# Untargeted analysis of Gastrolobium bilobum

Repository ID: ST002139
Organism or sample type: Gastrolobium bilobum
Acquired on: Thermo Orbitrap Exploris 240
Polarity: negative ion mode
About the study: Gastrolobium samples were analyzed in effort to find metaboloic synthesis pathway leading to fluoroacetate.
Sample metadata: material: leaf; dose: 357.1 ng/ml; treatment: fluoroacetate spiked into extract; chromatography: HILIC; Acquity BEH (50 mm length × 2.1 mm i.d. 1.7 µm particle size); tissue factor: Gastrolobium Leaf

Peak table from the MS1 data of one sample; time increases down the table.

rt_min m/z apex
2.05 260.0469 8.6e4
2.06 405.1020 2.0e5
2.06 68.9959 1.1e5
2.06 288.9546 8.7e4
2.06 319.0647 8.0e4
2.06 225.0616 7.0e4
2.06 290.9526 5.1e4
2.06 371.1195 9.7e4
2.06 182.9779 9.3e4
2.06 273.9787 8.4e4
2.06 226.9964 6.0e4
2.06 146.0347 6.0e4
2.06 79.0176 5.3e4
2.06 142.9818 4.5e4
2.06 204.0855 7.5e4
2.06 201.0016 6.9e4
2.06 305.0127 1.0e5
2.06 421.1286 8.7e4
2.06 254.0153 7.0e4
2.06 383.1195 6.6e4
2.06 359.1195 5.7e4
2.06 445.0730 5.1e4
2.06 601.1602 5.1e4
2.06 321.0824 4.7e4
2.07 209.0667 4.9e5
2.07 523.0897 2.5e5
2.07 509.0210 8.6e4
2.07 591.0770 5.9e4
2.07 472.0921 5.3e4
2.07 320.0923 3.4e5
2.07 378.0891 1.5e5
2.07 249.9423 1.1e5
2.07 68.9958 1.0e5
2.07 429.1248 9.6e4
2.07 483.0393 6.1e4
2.08 507.1568 5.5e5
2.08 477.1465 5.1e5
2.08 551.1829 4.3e5
2.08 129.9364 1.1e5
2.08 157.9314 8.3e4
2.08 203.9367 7.2e4
2.08 96.7792 6.3e4
2.08 186.9342 6.1e4
2.08 233.9298 5.3e5
2.08 550.0245 1.6e5
2.08 642.0353 1.6e5
2.08 349.8669 1.4e5
2.08 185.9474 1.1e5
2.08 227.0586 1.1e5
2.08 267.9528 9.3e4
2.08 417.1250 8.7e4
2.08 436.0316 8.4e4
2.08 143.9520 8.0e4
2.08 175.0611 6.1e4
2.08 430.1202 5.6e4
2.08 52.7927 4.6e4
2.08 391.8710 4.5e4
2.08 729.2306 4.5e5
2.08 379.0824 3.2e5
2.08 521.1723 2.9e5
2.08 173.9262 2.3e5
2.08 482.0367 2.2e5
2.08 188.9415 2.1e5
2.08 441.0337 1.5e5
2.08 98.9068 1.2e5
2.08 441.0054 1.0e5
2.08 189.9403 7.8e4
2.08 751.2135 7.3e4
2.08 99.0088 6.8e4
2.08 415.1091 5.5e4
2.08 50.5672 2.4e5
2.08 175.9419 9.1e4
2.08 161.0455 7.7e4
2.08 459.0444 6.8e4
2.08 163.0248 6.0e4
2.08 347.8325 5.9e4
2.09 59.2419 2.1e5
2.09 431.1406 2.0e5
2.09 506.1019 1.2e5
2.09 227.0542 1.0e5
2.09 142.8967 9.3e4
2.09 409.0967 6.9e4
2.09 461.1518 6.0e4
2.09 401.1302 2.7e5
2.09 400.0919 2.2e5
2.09 207.0510 1.1e5
2.09 439.0076 8.8e4
2.09 643.0380 7.4e4
2.09 355.1249 6.8e4
2.09 59.3533 4.9e4
2.09 418.1204 1.5e5
2.09 509.0210 7.7e4
2.09 210.8841 4.4e4
2.09 469.1176 1.0e5
2.09 547.1882 8.7e4
2.09 591.0765 7.7e4
2.10 248.9604 2.4e5
2.10 80.0016 5.5e4
2.10 142.9817 4.5e4
2.10 163.9857 4.4e4
2.10 359.1196 4.9e5
2.10 505.1775 4.8e5
2.10 376.1097 3.9e5
2.10 427.1070 3.6e5
2.10 313.1141 2.5e5
2.10 367.9066 2.0e5
2.10 349.0907 1.4e5
2.10 68.0016 1.3e5
2.10 182.9983 7.8e4
2.10 191.0668 7.4e4
2.10 395.0185 6.2e4
2.10 351.0878 5.2e4
2.10 91.0001 4.0e5
2.10 327.0310 2.3e5
2.10 281.0879 2.1e5
2.10 435.8941 6.0e4
2.10 349.0757 5.9e4
2.11 316.9479 1.3e5
2.11 319.0647 9.9e4
2.11 138.8601 7.5e4
2.11 189.9969 5.1e4
2.11 247.9600 4.5e4
2.11 225.0616 1.9e5
2.11 145.0619 1.9e5
2.11 213.0493 1.3e5
2.11 371.1195 1.3e5
2.11 281.0368 6.9e4
2.11 215.0328 5.4e4
2.11 293.0490 4.6e4
2.11 249.0146 4.4e4
2.11 197.9632 1.4e5
2.11 326.9034 1.3e5
2.11 129.9758 8.3e4
2.11 357.1039 5.0e4
2.11 405.1014 4.9e5
2.11 155.8742 9.0e4
2.11 182.9989 8.8e4
2.12 313.0308 8.1e4
2.12 250.0181 5.3e4
2.12 91.0001 4.6e5
2.12 290.9705 6.2e4
2.12 245.0337 4.3e5
2.12 172.0227 4.0e5
2.12 189.0129 2.7e5
2.12 240.0101 1.9e5
2.12 446.1516 1.3e5
2.12 203.9601 9.0e4
2.12 226.9964 8.2e4
2.12 375.9849 7.3e4
2.12 399.9716 6.5e4
2.12 309.0027 5.1e4
2.13 318.0807 3.9e5
2.13 244.9634 2.8e5
2.13 231.0599 2.0e5
2.13 307.9977 1.0e5
2.13 203.9367 6.1e4
2.13 57.9757 5.9e4
2.13 418.1560 5.7e4
2.13 135.0185 5.1e4
2.13 271.9475 4.4e4
2.13 365.0213 6.2e4
2.13 82.9719 6.1e4
2.13 189.0404 5.7e4
2.13 80.0016 4.6e4
2.13 405.0652 1.6e5
2.13 311.0222 1.0e5
2.13 267.9529 5.4e4
2.13 175.0473 3.8e5
2.13 243.0346 1.6e5
2.13 132.0414 1.4e5
2.13 289.0398 8.5e4
2.13 88.0040 5.5e4
2.13 332.9849 4.8e4
2.13 367.1108 4.7e4
2.14 273.9787 1.3e5
2.14 305.0491 1.3e5
2.14 383.0836 2.1e5
2.14 134.0176 1.7e5
2.14 135.0299 1.2e5
2.14 347.0596 1.2e5
2.14 329.0826 5.9e4
2.14 129.9364 5.6e4
2.14 325.0777 5.6e4
2.14 289.0167 4.8e4
2.14 271.9743 3.2e5
2.14 345.0916 2.7e5
2.14 267.0211 2.7e5
2.14 285.0818 2.6e5
2.14 353.0692 1.4e5
2.14 335.0086 1.3e5
2.14 384.1230 1.2e5
2.14 323.1096 9.4e4
2.14 317.9795 8.1e4
2.14 273.0203 4.5e4
2.14 216.0238 1.9e5
2.14 230.9709 1.1e5
2.14 421.0570 7.3e4
2.14 191.0720 6.4e4
2.15 363.0245 6.2e4
2.15 68.9959 1.0e5
